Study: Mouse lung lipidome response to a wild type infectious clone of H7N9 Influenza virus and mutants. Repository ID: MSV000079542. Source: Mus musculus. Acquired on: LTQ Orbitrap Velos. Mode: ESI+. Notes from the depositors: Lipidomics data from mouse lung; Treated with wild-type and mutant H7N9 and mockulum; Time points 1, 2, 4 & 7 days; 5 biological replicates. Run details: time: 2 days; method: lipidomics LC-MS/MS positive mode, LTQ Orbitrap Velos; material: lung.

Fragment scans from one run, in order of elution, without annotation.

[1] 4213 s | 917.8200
Weak [up to 8%]: [494.4116, 575.6001, 576.6306, 578.6529, 600.6488, 603.6155, 616.5896]
Medium [8 to 33%]: [601.5536, 602.5275, 604.5432, 619.5364, 620.5774, 872.7826, 899.7859]
Strong [over 33%]: [617.5446, 618.5475, 882.8174, 900.8131]

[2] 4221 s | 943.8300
Medium [8 to 33%]: [428.3578, 576.6060, 578.6901, 602.6475, 604.8369, 839.7156, 897.9897, 908.2346, 927.8878]
Strong [over 33%]: [601.7788, 616.6111, 645.5471, 661.6190, 883.8306, 884.9436, 898.8837, 925.8961, 926.8212]

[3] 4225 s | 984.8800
Medium [8 to 33%]: [578.4960, 601.6478, 617.9596, 661.8239, 669.6359, 701.5645, 856.8030, 924.8254, 943.6532, 949.9623]
Strong [over 33%]: [602.5927, 603.6479, 702.6947, 926.8582, 948.8448, 966.4430, 967.2059, 968.2361]

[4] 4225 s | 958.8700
Medium [8 to 33%]: [601.6337, 603.7277, 615.5242, 617.6243, 618.9892, 619.7025, 633.7114, 659.6143, 674.7607, 676.7512, 702.5647, 895.8389, 913.9717, 923.9659]
Strong [over 33%]: [631.6023, 940.9084, 941.7771, 958.8774]

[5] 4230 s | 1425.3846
Medium [8 to 33%]: [325.0062, 341.0145, 369.2485, 430.1590, 505.1801, 579.1711, 891.7074, 1038.9565, 1171.0280, 1281.2935]
Strong [over 33%]: [342.0243, 355.1558, 356.0839, 357.0322, 429.0323, 431.1113, 503.2253, 504.2625]

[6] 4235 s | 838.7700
Medium [8 to 33%]: [537.5405, 550.5290, 551.5529, 552.5669, 553.5970, 563.5717, 566.5647, 567.5347, 577.5978, 592.6381, 593.6163, 821.8163]
Strong [over 33%]: [538.5490, 539.5402, 564.5500, 565.5662, 578.5839, 579.5479]

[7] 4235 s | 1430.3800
Weak [up to 8%]: [342.0291, 356.1116, 523.1660, 1400.6055]
Medium [8 to 33%]: [327.1229, 417.0439, 429.1324, 431.0499, 432.0918, 434.1357, 503.1890, 581.1965, 1332.7866, 1342.2975, 1395.1733, 1396.7976]
Strong [over 33%]: [507.2376, 1430.3950]

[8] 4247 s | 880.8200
Weak [up to 8%]: [565.5789, 582.5591, 593.6271, 597.6100, 603.6313, 862.8812]
Medium [8 to 33%]: [577.6158, 578.5747, 599.5585, 604.6199, 625.5443]
Strong [over 33%]: [579.5745, 580.5751, 581.5481, 605.5951, 606.6135, 607.6080, 863.8367]

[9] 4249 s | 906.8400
Weak [up to 8%]: [601.5530, 602.6171, 608.4735, 623.5790, 624.5884, 871.8162, 888.8737]
Medium [8 to 33%]: [603.6044, 604.5418, 621.5436, 622.5480, 649.5542, 650.5464, 889.8188]
Strong [over 33%]: [605.5488, 606.5360, 607.5354, 625.5752]

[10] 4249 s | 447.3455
Weak [up to 8%]: [149.0367, 287.7773, 431.2038]
Medium [8 to 33%]: [85.0929, 99.0860, 307.2030]
Strong [over 33%]: [141.0685, 289.1312]

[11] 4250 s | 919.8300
Medium [8 to 33%]: [576.5779, 578.5530, 601.6312, 603.6037, 617.6390, 618.6836, 621.5995, 623.5603, 625.6053, 902.9661]
Strong [over 33%]: [604.7067, 619.6260, 620.6471, 637.5455, 639.7928, 663.6488, 884.9585, 901.8969]

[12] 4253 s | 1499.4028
Weak [up to 8%]: [1482.3960]
Medium [8 to 33%]: [340.9591, 342.0249, 355.0431, 355.9478, 357.1245, 363.6885, 399.0994, 415.0300, 428.2462, 503.1228, 536.7476, 565.0992, 637.0911, 652.3641, 1466.8451]
Strong [over 33%]: [429.1530, 430.1864]

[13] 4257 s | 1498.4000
Weak [up to 8%]: [325.0252, 326.9421, 369.2637, 563.1786, 1193.0808, 1243.1140, 1480.7214]
Medium [8 to 33%]: [339.1203, 341.0623, 415.2725, 1465.6333]
Strong [over 33%]: [355.1483, 429.2056, 503.1023]

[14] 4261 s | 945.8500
Medium [8 to 33%]: [601.4893, 603.6044, 605.6809, 629.6356, 631.5392, 676.6029, 899.5389]
Strong [over 33%]: [604.5695, 617.2773, 618.4370, 663.6727, 688.8052, 689.7012, 883.8806, 885.8739, 900.8352, 927.8531, 928.9460]

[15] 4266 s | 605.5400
Weak [up to 8%]: [151.1017, 263.2557, 319.2946]
Medium [8 to 33%]: [135.0891, 149.1263, 247.2511, 248.2371, 267.2533, 320.2818, 321.2909, 322.2819, 339.3099, 340.3069, 341.2943, 530.5348, 531.5364]
Strong [over 33%]: [265.2556, 266.2393]

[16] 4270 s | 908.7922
Weak [up to 8%]: [601.7076, 603.6566, 604.6263, 605.6653, 628.5881, 651.6476]
Medium [8 to 33%]: [623.6277, 624.6366, 626.5768, 627.5829]
Strong [over 33%]: [625.6199, 908.7991]

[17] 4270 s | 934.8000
Medium [8 to 33%]: [601.5455, 603.6345, 617.6371, 621.5740, 623.5654, 624.5980, 625.6428, 651.6440, 653.6387, 654.5850, 881.8605, 899.8838, 916.8975]
Strong [over 33%]: [619.6547, 633.6537, 635.5570, 652.5441, 917.8307]

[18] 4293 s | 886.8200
Weak [up to 8%]: [564.6617, 565.6600, 599.6532, 627.6385, 868.0627]
Medium [8 to 33%]: [587.5420, 589.5675, 600.5341, 603.6023, 604.5874, 628.5244, 629.5560, 630.5864, 868.9158]
Strong [over 33%]: [601.5322, 602.5391, 869.8397, 886.8307]

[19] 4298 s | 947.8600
Medium [8 to 33%]: [563.4421, 571.5828, 605.7395, 647.7067, 648.5686, 650.4818, 665.5427, 788.9053, 884.9186, 903.0543]
Strong [over 33%]: [603.2592, 604.5555, 606.6218, 618.4956, 620.6368, 887.7986, 929.8696, 930.9572]

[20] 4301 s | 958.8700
Weak [up to 8%]: [601.6692, 605.5380, 629.6217, 657.7255, 923.8827, 941.0402, 942.5508]
Medium [8 to 33%]: [602.5322, 603.5404, 630.5950, 631.6052, 632.6405, 633.6676, 658.6322, 660.6486, 661.6514]
Strong [over 33%]: [659.6392, 941.8651]

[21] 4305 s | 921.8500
Weak [up to 8%]: [583.6865, 602.6104, 603.6924, 604.6334, 608.6132, 637.6881]
Medium [8 to 33%]: [578.6147, 605.6420, 606.5701, 621.5758, 639.7438, 648.7453, 886.9500, 903.7375]
Strong [over 33%]: [619.5696, 620.6294, 622.6360, 904.9727]

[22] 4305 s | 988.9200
Medium [8 to 33%]: [580.6278, 645.7378, 673.6827, 675.5470, 704.7775, 814.8680, 857.7526, 913.5076, 915.8884, 925.9119, 928.9994, 943.8525]
Strong [over 33%]: [605.7263, 606.8044, 706.7677, 953.9678, 971.0671, 971.9072]

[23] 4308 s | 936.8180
Weak [up to 8%]: [495.4525, 603.5482, 607.6772, 625.6244, 651.5223, 652.5756, 653.5608, 656.6601, 883.7861, 901.8590, 918.8816]
Medium [8 to 33%]: [617.5439, 621.5592, 626.6255, 635.5464, 654.5750, 919.9005]
Strong [over 33%]: [936.8151]

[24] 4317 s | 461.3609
Weak [up to 8%]: [83.0888, 113.1284, 255.0649, 303.7446, 307.7607, 387.2271, 405.2693, 444.3939]
Medium [8 to 33%]: [85.1103, 148.9181, 443.3586]
Strong [over 33%]: [99.0345, 141.0656, 155.0639, 289.0659, 303.0652, 307.1549, 321.1753]

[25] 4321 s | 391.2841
Weak [up to 8%]: [233.0044, 374.3109]
Medium [8 to 33%]: [113.0752, 166.9807, 260.9662, 373.2983]
Strong [over 33%]: [148.9803, 279.0876]

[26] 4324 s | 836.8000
Weak [up to 8%]: [535.5305, 549.4842, 564.3950, 565.4758, 578.6572, 579.5383, 591.6768, 817.8063]
Medium [8 to 33%]: [551.5441, 577.6154, 651.6002, 777.6741, 778.6687, 818.7804]
Strong [over 33%]: [537.5024, 563.5631, 819.7875]

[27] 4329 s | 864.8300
Weak [up to 8%]: [589.6464]
Medium [8 to 33%]: [551.6368, 578.6503, 579.6028, 590.6895, 593.7220, 605.6974, 805.7268, 819.9445, 829.8729, 846.6534]
Strong [over 33%]: [537.5461, 563.6124, 564.6104, 565.5824, 577.5932, 591.6776, 847.8290]

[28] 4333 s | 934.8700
Weak [up to 8%]: [577.6195, 603.5971, 659.6534, 916.9772]
Medium [8 to 33%]: [578.5759, 579.5632, 604.6113, 631.6263, 660.6659, 661.7255]
Strong [over 33%]: [605.6218, 606.6071, 607.5915, 632.6362, 633.6053, 634.6320, 635.6178, 917.8687]

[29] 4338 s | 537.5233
Weak [up to 8%]: [141.1505, 155.1377, 225.1861, 239.2886, 263.2343, 297.2907, 479.4159, 481.1233, 501.4557, 505.1008]
Medium [8 to 33%]: [281.1201, 282.0337, 504.0649, 521.1630]
Strong [over 33%]: [520.0332]

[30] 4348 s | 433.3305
Weak [up to 8%]: [208.9458, 210.9324, 318.9269, 414.4027, 416.3342]
Medium [8 to 33%]: [99.0953, 148.9688, 274.2552, 307.1465, 320.8809, 322.8764, 415.3288]
Strong [over 33%]: [85.1207, 127.0400, 141.0815, 275.1035, 289.0344, 293.0806]

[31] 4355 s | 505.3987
Weak [up to 8%]: [281.0697, 282.0280, 323.3635, 391.2682, 431.4685, 446.2680, 448.3470, 470.3922, 496.9125]
Medium [8 to 33%]: [283.1121, 417.0956, 445.3199, 447.3021, 459.4468, 460.3979, 469.4371, 488.3988]
Strong [over 33%]: [487.4378]

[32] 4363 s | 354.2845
Weak [up to 8%]: [336.4013]
Medium [8 to 33%]: [337.2607]
Strong [over 33%]: [103.0752, 175.0978]

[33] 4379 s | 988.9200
Weak [up to 8%]: [576.5525, 601.5876, 606.5618, 714.7054, 971.0024]
Medium [8 to 33%]: [602.5493, 603.5621, 686.6737, 690.6633, 691.6854, 715.6841, 953.9402]
Strong [over 33%]: [604.5787, 605.5458, 687.6804, 688.6907, 689.6686, 971.9617]

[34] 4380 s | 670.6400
Medium [8 to 33%]: [370.4251, 414.3892, 482.4955, 535.5304, 555.4916, 571.5790, 576.7162, 589.5980, 594.5036, 607.6357, 610.5937, 612.4970, 625.5099, 634.6624, 635.7087, 654.6575]
Strong [over 33%]: [652.4941, 653.5317]

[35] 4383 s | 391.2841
Weak [up to 8%]: [279.7623]
Medium [8 to 33%]: [167.0663, 261.0271, 373.2866]
Strong [over 33%]: [113.0722, 149.0129, 279.1444]

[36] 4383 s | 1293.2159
Weak [up to 8%]: [489.5658, 1038.1121, 1081.9106, 1220.3627, 1236.2981]
Medium [8 to 33%]: [950.2585, 1039.9130, 1040.9462, 1042.0258, 1042.9471, 1059.8810, 1234.2635, 1248.5627, 1258.2185, 1259.3806, 1275.7140, 1277.3110]
Strong [over 33%]: [1276.3682]

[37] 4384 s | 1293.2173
Weak [up to 8%]: [781.9672, 942.1702, 1009.0055, 1051.1300, 1175.2433, 1230.1044, 1231.3981, 1234.6470, 1247.2764]
Medium [8 to 33%]: [1039.8597, 1059.8622, 1097.8530, 1108.4546, 1219.2344, 1233.3096, 1258.2531]
Strong [over 33%]: [1041.9854, 1275.3577]

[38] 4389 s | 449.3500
Weak [up to 8%]: [307.2767, 389.3365, 391.3064, 432.3226]
Medium [8 to 33%]: [99.0881, 100.0928, 143.1346, 148.9589, 308.2030, 309.1884, 413.4254]
Strong [over 33%]: [85.0961, 141.0998, 142.1246, 289.1789, 290.1826, 291.1628, 431.3941]

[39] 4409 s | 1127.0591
Weak [up to 8%]: [483.5206, 503.5340, 537.6997, 693.8856, 857.8221, 1049.2086, 1074.1578, 1091.1431]
Medium [8 to 33%]: [866.1797, 1052.9861, 1054.1132, 1066.0784, 1067.0804, 1082.2959, 1083.8429, 1092.1118]
Strong [over 33%]: [1108.9402, 1110.1088]

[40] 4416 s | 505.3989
Weak [up to 8%]: [123.0343, 253.2109, 265.2913, 305.2888, 406.3160, 417.3922, 428.3653, 446.2872, 447.4509, 477.5500, 497.0728]
Medium [8 to 33%]: [283.0897, 405.3375, 445.4408, 460.4013, 469.4646, 488.3463]
Strong [over 33%]: [487.4012]

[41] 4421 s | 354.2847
Medium [8 to 33%]: [337.2666]
Strong [over 33%]: [103.0791, 175.0699]

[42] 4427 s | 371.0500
Weak [up to 8%]: [203.0879, 234.2460, 258.2366, 260.2082, 287.2166, 328.3924, 354.2628]
Medium [8 to 33%]: [129.0851, 147.0269, 195.0510, 241.1487, 295.0055, 311.0646, 352.2847, 355.0906]
Strong [over 33%]: [259.1596, 329.0333, 353.1758]

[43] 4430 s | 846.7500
Weak [up to 8%]: [184.0585, 550.4171, 551.6082, 574.6179, 577.5357, 603.6467, 786.6705, 810.8053, 828.2339, 830.7416]
Medium [8 to 33%]: [811.7903, 828.9803]
Strong [over 33%]: [547.5989, 549.5112, 573.5272, 575.5590, 601.5371, 829.7900]

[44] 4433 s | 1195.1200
Weak [up to 8%]: [345.3669, 441.4909, 531.5453, 545.6580, 546.6302, 614.6251, 681.8198, 823.8208, 919.1581, 1023.1350, 1083.1427, 1108.2114, 1160.2886, 1161.3635, 1180.1442]
Medium [8 to 33%]: [1177.3779]
Strong [over 33%]: [1178.3444, 1179.1726]

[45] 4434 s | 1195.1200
Weak [up to 8%]: [273.2049, 285.3295, 339.3115, 409.4125, 477.4826, 531.5327, 611.7230, 613.5812, 681.7167, 735.8201, 885.9189, 917.9985, 954.0170, 1028.0518, 1096.0370]
Medium [8 to 33%]: [1176.4786, 1177.2947]
Strong [over 33%]: [1178.2144]

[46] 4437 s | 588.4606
Weak [up to 8%]: [197.0989, 265.2772, 326.0503, 339.2885, 400.1783, 447.3423, 473.3983, 511.4423, 514.3391, 530.4310, 553.4290]
Medium [8 to 33%]: [489.4013, 525.3519, 528.3948, 543.4335]
Strong [over 33%]: [142.0673, 570.4671, 571.4927]

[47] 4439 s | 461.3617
Weak [up to 8%]: [83.0996, 113.1220, 167.0589, 387.2284, 401.3801, 403.3370, 405.2860, 425.2195, 444.2242]
Medium [8 to 33%]: [99.0686, 149.0328, 321.2477, 443.3383]
Strong [over 33%]: [141.0572, 155.0836, 289.0699, 303.0810, 307.1548]

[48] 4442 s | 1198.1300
Weak [up to 8%]: [534.5951, 535.5874, 546.5693, 552.5072, 615.5391, 646.6252, 715.7989, 741.5330, 751.8347, 825.9335, 898.0624, 1009.9802, 1071.3577]
Medium [8 to 33%]: [1025.0538, 1163.1586, 1179.5787]
Strong [over 33%]: [1180.3567, 1181.1962]

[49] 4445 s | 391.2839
Weak [up to 8%]: [233.0678, 333.3125]
Medium [8 to 33%]: [113.0804, 166.9909, 261.2279, 373.3060]
Strong [over 33%]: [148.9829, 279.1657]

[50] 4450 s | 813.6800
Weak [up to 8%]: [627.6686, 628.6691, 739.8025, 753.7800, 755.6647, 767.8477, 771.3190, 778.0234, 794.9799]
Medium [8 to 33%]: [796.6962]
Strong [over 33%]: [184.0500, 795.7906]

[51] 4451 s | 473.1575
Weak [up to 8%]: [100.1123, 103.0756, 134.9784, 361.1568, 417.2191]
Medium [8 to 33%]: [116.9680]
Strong [over 33%]: [195.0359, 237.0830]

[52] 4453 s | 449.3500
Weak [up to 8%]: [150.0565, 307.2632, 389.4614, 391.3527, 403.4152, 413.4652, 430.4361]
Medium [8 to 33%]: [99.0944, 143.1776, 149.0813, 308.1893]
Strong [over 33%]: [141.0884, 142.0898, 289.1140, 290.1621, 291.1553, 309.1942, 431.4054]

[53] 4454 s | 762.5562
Weak [up to 8%]: [185.0766, 663.4536]
Medium [8 to 33%]: [495.2653, 551.3268, 607.3902]
Strong [over 33%]: [100.1121, 184.0730]

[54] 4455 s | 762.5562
Weak [up to 8%]: [506.3716, 577.4818, 664.3123, 702.5553, 726.7437]
Medium [8 to 33%]: [183.9976, 607.4664, 744.6073, 745.7365]
Strong [over 33%]: [663.4266]

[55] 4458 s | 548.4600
Weak [up to 8%]: [417.4103, 488.4593, 492.4631, 493.4886, 497.4183, 505.8224]
Medium [8 to 33%]: [305.2450, 306.0830, 418.3623, 448.4327, 449.4432, 475.5333, 485.4430, 490.4693, 503.4480, 512.5244]
Strong [over 33%]: [530.4474, 531.4786]

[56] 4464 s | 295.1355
Weak [up to 8%]: [137.0589, 151.1212, 157.0789, 177.0873, 192.9274, 207.0731, 221.0859, 238.1132, 267.1821]
Medium [8 to 33%]: [123.0443, 149.1496, 235.0903, 249.1714, 253.1599, 259.2273, 278.1445]
Strong [over 33%]: [237.0407, 277.1386]

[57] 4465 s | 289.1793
Weak [up to 8%]: [95.0476, 185.1037, 233.1568, 261.2719]
Medium [8 to 33%]: [88.1010, 107.0913, 205.1887, 215.1510, 227.1175, 229.9480, 231.1877, 243.1199, 247.1936, 253.3030, 272.1669]
Strong [over 33%]: [106.0712, 228.7649, 271.2099]

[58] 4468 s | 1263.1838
Weak [up to 8%]: [409.3922, 441.4964, 477.4893, 483.4328, 681.7257, 699.7709, 940.2452, 1022.4904, 1036.2142, 1090.0920, 1203.3683, 1227.3712, 1232.9882]
Medium [8 to 33%]: [693.7369, 953.8636, 1244.6062]
Strong [over 33%]: [1245.4935, 1246.3030]

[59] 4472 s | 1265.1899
Weak [up to 8%]: [339.2930, 396.4103, 477.5571, 545.5779, 546.4648, 551.6290, 600.6240, 621.7071, 688.7982, 805.9049, 824.7560, 956.0410, 1023.9832, 1166.2161, 1193.1012, 1205.4005]
Medium [8 to 33%]: [1247.1586]
Strong [over 33%]: [1248.2319]

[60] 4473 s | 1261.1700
Weak [up to 8%]: [618.5234, 693.8589, 845.9744, 889.9669, 916.4044, 958.9647, 1002.4066, 1091.1978, 1123.2583, 1169.1064, 1188.4420, 1202.8931, 1215.8356, 1226.3715]
Medium [8 to 33%]: [1201.1406, 1225.6584, 1244.2225]
Strong [over 33%]: [1243.3088]

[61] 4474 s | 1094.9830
Weak [up to 8%]: [425.5085, 442.1533, 675.9995, 747.7792, 821.8057, 1004.1650, 1007.9355, 1020.0643, 1035.0164, 1038.5031, 1071.5800, 1086.6705]
Medium [8 to 33%]: [773.7606, 1059.2539, 1060.3934, 1076.5087]
Strong [over 33%]: [1077.2125, 1078.0375]

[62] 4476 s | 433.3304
Weak [up to 8%]: [209.0464, 210.9402, 273.7792, 319.0404, 321.9254, 345.2083, 416.2772]
Medium [8 to 33%]: [99.0685, 148.9559, 293.1662, 307.1822, 320.9106, 322.9707, 415.3399]
Strong [over 33%]: [127.0851, 141.0948, 275.0667, 289.0921]

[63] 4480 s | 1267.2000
Medium [8 to 33%]: [826.8119, 893.9377, 894.8240, 1015.3325, 1069.0303, 1085.0925, 1094.1321, 1171.9290, 1207.6862, 1219.2610, 1222.3528, 1224.8109, 1237.3156, 1241.2563, 1248.4626, 1251.4429]
Strong [over 33%]: [1249.3402, 1250.4333]

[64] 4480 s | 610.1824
Weak [up to 8%]: [147.0656, 167.0550, 225.0430, 268.9778, 283.2629, 344.9759]
Medium [8 to 33%]: [100.1121, 149.0448, 239.0945, 266.9988, 281.0509, 299.0616, 400.9842, 415.0363, 418.9946]
Strong [over 33%]: [221.0840, 285.0094, 355.0694]

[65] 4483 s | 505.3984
Weak [up to 8%]: [123.0903, 379.3998, 391.4248, 417.2218, 431.3128, 459.4973, 460.2832, 462.5050, 486.4684, 489.1455, 496.2271]
Medium [8 to 33%]: [283.0173, 445.3967, 447.5070, 469.5115, 488.4245, 497.0908]
Strong [over 33%]: [487.4670]

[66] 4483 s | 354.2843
Weak [up to 8%]: [336.3195]
Medium [8 to 33%]: [337.1997]
Strong [over 33%]: [103.0702, 175.0462]

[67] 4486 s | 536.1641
Weak [up to 8%]: [109.1011, 147.0655, 239.0943, 283.0304, 417.8556]
Medium [8 to 33%]: [100.1121, 167.0553, 221.0838, 223.0632, 225.0427, 326.9652, 341.0176, 359.0284, 415.0363]
Strong [over 33%]: [149.0447, 281.0510, 299.0616, 344.9760]

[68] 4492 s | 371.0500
Weak [up to 8%]: [100.1275, 111.0500, 287.1845, 295.0941, 325.2297, 326.3317, 335.2855]
Medium [8 to 33%]: [129.0022, 146.9802, 195.0891, 241.0935, 311.1777, 352.3314, 354.3147, 355.0786]
Strong [over 33%]: [259.1763, 329.0078, 353.2196]

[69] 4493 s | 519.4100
Weak [up to 8%]: [281.1674, 379.3060, 419.2642, 443.3288, 447.4725, 473.2712, 475.5335, 477.4842, 484.3524]
Medium [8 to 33%]: [420.4355, 445.3894, 459.3163, 461.3552, 474.3798, 483.3831, 502.4362, 503.2077]
Strong [over 33%]: [501.4116]

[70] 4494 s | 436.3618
Weak [up to 8%]: [323.0415, 324.2064, 324.9691, 337.2538, 376.3040, 390.6775, 392.3375, 400.4546, 401.3309, 417.4984]
Medium [8 to 33%]: [418.3568, 419.3759]
Strong [over 33%]: [100.0868, 391.2942]

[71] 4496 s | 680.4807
Weak [up to 8%]: [545.5696, 550.4915, 563.4738, 568.4886, 581.5562, 604.5586, 606.4785, 608.4860, 617.5531, 620.6202, 622.5242, 623.5237, 644.7705, 645.7079, 661.7019]
Medium [8 to 33%]: [624.4423, 663.5638]
Strong [over 33%]: [662.5365]

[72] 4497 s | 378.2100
Weak [up to 8%]: [101.1342, 125.1159]
Medium [8 to 33%]: [97.0534, 113.0452, 115.1123, 123.1018, 183.1425, 248.1316, 301.3168, 315.1401, 318.1671, 319.1369, 320.2839, 333.1966, 343.2743, 359.3387]
Strong [over 33%]: [360.2437, 361.2140]

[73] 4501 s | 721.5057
Medium [8 to 33%]: [184.0639, 293.3168, 295.1682, 407.3886, 580.6609, 591.4647, 605.5316, 623.4978, 633.5710, 663.5233, 665.4843, 685.6044, 686.7159, 704.7109, 712.0740]
Strong [over 33%]: [661.5403, 703.1171, 703.7700]

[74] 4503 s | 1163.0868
Weak [up to 8%]: [917.9292, 1089.3566, 1126.3921, 1144.2214, 1146.1588, 1147.2252]
Medium [8 to 33%]: [1145.1781]
Strong [over 33%]: [861.8527, 889.9470]
